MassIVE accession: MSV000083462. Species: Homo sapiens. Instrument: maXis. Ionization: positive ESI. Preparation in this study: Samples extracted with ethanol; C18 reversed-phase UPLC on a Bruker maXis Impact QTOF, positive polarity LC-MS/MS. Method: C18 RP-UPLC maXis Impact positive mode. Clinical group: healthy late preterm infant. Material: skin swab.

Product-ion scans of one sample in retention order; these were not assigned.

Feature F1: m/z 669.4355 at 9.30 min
<mz_values>669.437 667.409 365.141</mz_values>
<intensity_values>100 16 7</intensity_values>

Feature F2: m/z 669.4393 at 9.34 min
<mz_values>669.436 667.415 365.140 646.933 646.444</mz_values>
<intensity_values>100 23 7 6 5</intensity_values>

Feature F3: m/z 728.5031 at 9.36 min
<mz_values>725.838 726.178 725.507 728.502 726.510 726.855 157.124 177.118 563.385 157.107 726.433 337.109 725.975</mz_values>
<intensity_values>100 63 62 46 42 14 7 6 5 5 5 5 5</intensity_values>

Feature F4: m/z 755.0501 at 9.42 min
<mz_values>505.338 447.301 679.464 389.249 331.215 175.135 117.092 621.427 737.513 448.307</mz_values>
<intensity_values>100 64 50 44 43 40 38 37 37 24</intensity_values>

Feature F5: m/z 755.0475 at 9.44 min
<mz_values>505.343 175.135 447.300 621.427 679.469 337.106 371.249 389.254 563.387 738.538 313.204 737.508</mz_values>
<intensity_values>100 94 93 88 88 85 74 71 70 69 64 62</intensity_values>

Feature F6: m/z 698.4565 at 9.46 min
<mz_values>698.460 227.135 337.107 675.964 415.232 397.226 384.330 675.453</mz_values>
<intensity_values>100 8 6 6 5 5 4 4</intensity_values>

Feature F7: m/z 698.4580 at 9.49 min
<mz_values>698.457 337.111 384.334 675.455 675.958 117.093 415.232 227.130</mz_values>
<intensity_values>100 10 10 9 8 7 5 5</intensity_values>

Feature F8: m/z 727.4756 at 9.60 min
<mz_values>727.479 725.836 725.505 704.477 108.086 99.084 447.303 137.111 233.177 505.348 563.386 337.106 389.255 564.383</mz_values>
<intensity_values>100 48 41 9 7 6 5 5 5 4 4 4 4 4</intensity_values>

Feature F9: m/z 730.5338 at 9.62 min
<mz_values>727.479 727.981 728.486 728.989 117.093 108.087 157.125 447.305 704.479 233.173 175.134 679.470 337.107 704.970 137.107 621.426 389.261 726.843 157.102</mz_values>
<intensity_values>100 78 40 13 11 10 9 8 7 6 5 5 5 5 5 5 4 4 4</intensity_values>

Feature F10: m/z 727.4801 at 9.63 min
<mz_values>727.482 725.840 725.500 175.133 117.093 87.049 704.978 704.485 157.122 337.102 563.383 447.303 99.080 137.109 679.462 108.089 438.296</mz_values>
<intensity_values>100 38 26 10 8 6 5 5 5 5 4 4 4 4 4 4 4</intensity_values>

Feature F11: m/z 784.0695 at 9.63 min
<mz_values>117.094 447.300 725.842 621.431 389.262 563.368 157.102 331.214 505.340 175.134 337.105 725.518 506.358 622.431 679.460 738.513</mz_values>
<intensity_values>100 71 60 56 55 52 52 47 45 37 37 36 35 34 34 32</intensity_values>

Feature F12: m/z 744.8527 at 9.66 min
<mz_values>744.850 117.094 337.108 583.894 554.884 409.277 467.808</mz_values>
<intensity_values>100 11 7 7 6 6 5</intensity_values>

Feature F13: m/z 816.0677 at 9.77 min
<mz_values>816.070 814.560 505.344 621.426 117.094 389.256 337.110 447.299 679.478 563.376 175.137 622.435 679.438</mz_values>
<intensity_values>100 8 3 2 2 2 2 2 2 1 1 1 1</intensity_values>

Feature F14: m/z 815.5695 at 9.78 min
<mz_values>815.568 737.513 389.257 679.477 186.127 447.301 505.338 117.092 337.109 175.135 564.383 438.296 621.432 563.376 795.548 331.216 99.083 506.341 157.102</mz_values>
<intensity_values>100 2 2 2 2 2 2 1 1 1 1 1 1 1 1 1 1 1 1</intensity_values>

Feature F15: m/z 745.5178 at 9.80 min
<mz_values>745.521 117.092 337.110 496.336 175.132 87.046</mz_values>
<intensity_values>100 15 9 7 6 6</intensity_values>

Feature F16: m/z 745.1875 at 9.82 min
<mz_values>745.183 117.094 525.352 175.138 496.330 533.335 409.771 87.047 319.188 497.338 505.333 409.284 621.420</mz_values>
<intensity_values>100 7 6 5 5 4 4 3 3 3 3 3 3</intensity_values>

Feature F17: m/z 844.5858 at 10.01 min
<mz_values>844.588 337.107 117.095 621.422 563.389 505.332 737.500 447.295 186.126 177.122 389.258</mz_values>
<intensity_values>100 2 2 2 2 2 2 2 1 1 1</intensity_values>

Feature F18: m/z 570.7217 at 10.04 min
<mz_values>570.721 203.094 175.071 174.073 232.118</mz_values>
<intensity_values>100 10 10 7 6</intensity_values>

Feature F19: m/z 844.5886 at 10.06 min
<mz_values>844.586 563.385 157.125 447.300 338.109</mz_values>
<intensity_values>100 3 3 3 3</intensity_values>

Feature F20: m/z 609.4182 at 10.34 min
<mz_values>609.415 609.751 609.072 608.740</mz_values>
<intensity_values>100 91 17 12</intensity_values>

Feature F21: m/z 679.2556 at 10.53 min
<mz_values>365.138 337.107 366.143 338.111 677.403 288.882 290.883 270.874 286.882</mz_values>
<intensity_values>100 62 30 13 8 7 5 5 4</intensity_values>

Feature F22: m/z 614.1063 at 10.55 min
<mz_values>117.093 563.378 233.178 215.147 611.387 115.078 503.317 610.754 157.124</mz_values>
<intensity_values>100 76 72 67 58 57 55 52 50</intensity_values>

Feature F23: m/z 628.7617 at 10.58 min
<mz_values>628.763 505.338 447.291 467.314 389.255 409.274 117.092 232.116 174.077 203.091 233.176</mz_values>
<intensity_values>100 4 3 3 3 2 2 2 2 2 2</intensity_values>

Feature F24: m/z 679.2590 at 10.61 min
<mz_values>365.140 337.107 366.144 677.414 338.107 288.883 367.147 270.872 252.861</mz_values>
<intensity_values>100 50 28 12 8 7 7 4 4</intensity_values>

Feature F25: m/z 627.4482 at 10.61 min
<mz_values>624.040 625.041 624.392 621.424 232.116 505.338 447.297 467.317 409.264 261.137 542.016 262.136 513.267 563.380 203.089 389.253 249.047 623.037 371.241 174.076 525.345 380.243 117.088 204.095 540.010 560.030 173.072</mz_values>
<intensity_values>100 10 10 7 7 6 6 6 5 5 5 5 5 5 5 4 4 4 4 4 4 4 4 4 4 4 3</intensity_values>

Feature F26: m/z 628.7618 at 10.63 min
<mz_values>628.764 409.272 505.344 389.254 621.421 203.095 467.325 438.290 117.091 496.328 351.230 448.297 563.381 286.885 313.209 174.070 365.147 204.088 467.819 249.071 380.240 261.136 487.337 539.279 447.295 625.378</mz_values>
<intensity_values>100 3 3 3 2 2 2 2 2 2 2 2 2 2 2 1 1 1 1 1 1 1 1 1 1 1</intensity_values>

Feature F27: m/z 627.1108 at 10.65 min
<mz_values>624.039 625.041 623.040 409.271 624.389 203.093 542.016 505.337 438.291 331.210 447.298 621.426 625.311 560.016 467.313 154.060 117.090 389.253 625.393 387.244 554.378 233.114 249.063 262.134 564.375 479.989 541.008 563.377 232.113 175.133 477.993 561.354</mz_values>
<intensity_values>100 13 9 9 9 8 8 6 6 5 5 5 5 4 4 4 4 4 4 4 4 3 3 3 3 3 3 3 3 3 3 3</intensity_values>

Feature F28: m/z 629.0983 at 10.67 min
<mz_values>629.098 447.295 467.310 409.267 621.424 438.287 496.332 380.249 505.337 563.380 389.251 117.091 203.094 313.202 286.883 233.177 174.074 525.352 342.217 155.079 439.289 156.083 331.210 423.191 387.235 247.057 351.227 438.804</mz_values>
<intensity_values>100 3 2 2 2 2 2 2 2 2 2 2 2 1 1 1 1 1 1 1 1 1 1 1 1 1 1 1</intensity_values>

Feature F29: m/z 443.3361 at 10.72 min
<mz_values>443.336 441.325 389.171</mz_values>
<intensity_values>100 7 5</intensity_values>

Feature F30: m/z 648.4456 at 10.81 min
<mz_values>648.444 337.106 338.113 438.287 447.295 563.379 505.336 174.074 331.211 380.247 389.260 371.247 186.129 622.425 621.430 526.368 467.313</mz_values>
<intensity_values>100 32 7 3 3 3 3 3 2 2 2 2 2 2 2 2 2</intensity_values>

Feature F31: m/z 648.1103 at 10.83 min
<mz_values>648.111 337.106 467.306 447.300 563.378 338.110 409.267 438.289 389.253 380.246 505.328 174.075 117.092 157.105 409.774 186.123 351.226 203.094 99.083 621.425 496.333</mz_values>
<intensity_values>100 21 4 3 3 3 3 3 2 2 2 2 2 2 2 2 1 1 1 1 1</intensity_values>

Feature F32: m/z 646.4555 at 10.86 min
<mz_values>337.107 505.336 447.301 409.774 389.254 621.424 232.112 563.383 313.195 273.188 203.090 400.761 186.124 175.134 157.105 351.228 438.283 380.247 554.371 525.355 117.093 496.332 496.837 409.273 261.140 350.225 438.792 204.092 233.179 642.982 99.082 174.076 495.331</mz_values>
<intensity_values>100 44 35 30 28 26 26 25 25 23 23 23 23 22 22 22 20 20 19 19 18 18 18 18 16 15 14 13 13 13 13 13 13</intensity_values>

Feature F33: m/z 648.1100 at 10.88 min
<mz_values>648.111 337.107 438.291 447.297 389.255 505.337 438.792 621.422 496.330 467.815 380.247 467.301 203.095 175.135 313.199 563.379 117.093 409.775 155.079 186.125 525.357 232.115 409.268 338.109 342.222 249.061 371.245 622.429 351.228 525.860 554.375 99.082 564.380 331.215 506.333</mz_values>
<intensity_values>100 14 3 3 3 3 3 3 2 2 2 2 2 2 2 2 1 1 1 1 1 1 1 1 1 1 1 1 1 1 1 1 1 1 1</intensity_values>

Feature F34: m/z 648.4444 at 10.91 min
<mz_values>648.445 337.107 505.337 447.297 621.423 389.257 438.290 467.316 338.109 496.332 525.352 409.273 203.094 371.238 467.815 563.384 380.246 525.853 506.342 204.093 351.228 448.295 232.110 117.091 438.793 249.066 175.133 503.327 564.376 255.159 261.139 496.826</mz_values>
<intensity_values>100 12 5 3 3 3 3 2 2 2 2 2 2 2 2 1 1 1 1 1 1 1 1 1 1 1 1 1 1 1 1 1</intensity_values>

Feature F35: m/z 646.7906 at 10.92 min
<mz_values>337.107 447.297 505.334 621.423 174.072 563.373 409.267 389.252 438.293 203.091 438.796 467.303 525.356 380.250 496.332 175.134 117.092 155.079 331.210 554.874 622.426 351.228 506.340 400.270 554.372 597.312 564.391 232.120 409.766 503.319 313.198</mz_values>
<intensity_values>100 45 44 35 29 29 26 26 23 23 22 21 20 20 19 18 17 16 15 14 14 14 13 13 13 13 12 12 12 11 11</intensity_values>

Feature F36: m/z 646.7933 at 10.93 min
<mz_values>337.107 447.299 409.272 505.340 232.117 563.381 496.326 389.250 467.311 174.072 621.420 117.093 525.355 380.250 409.769 186.123 203.095 342.217 351.228 380.759 438.288 525.859 554.374 554.879 496.831 249.062 175.131 448.300 564.389 506.337 429.282 371.241</mz_values>
<intensity_values>100 55 39 38 37 36 32 30 29 28 28 27 23 22 21 20 20 19 18 17 17 16 16 15 15 15 14 14 13 13 13 12</intensity_values>

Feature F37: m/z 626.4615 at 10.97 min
<mz_values>623.035 624.037 541.013 623.374 478.992 559.021 622.037</mz_values>
<intensity_values>100 28 12 4 3 3 2</intensity_values>

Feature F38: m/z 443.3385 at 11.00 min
<mz_values>443.336 399.243 389.173</mz_values>
<intensity_values>100 7 5</intensity_values>

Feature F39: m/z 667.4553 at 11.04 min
<mz_values>667.456 496.331 351.228 621.422 505.342 563.379 117.094 447.292 380.243 371.237</mz_values>
<intensity_values>100 6 4 3 3 3 3 2 2 2</intensity_values>

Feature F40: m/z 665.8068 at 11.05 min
<mz_values>438.290 389.255 409.268 554.394 380.247 496.336 554.878 505.345</mz_values>
<intensity_values>100 93 86 69 68 66 62 57</intensity_values>
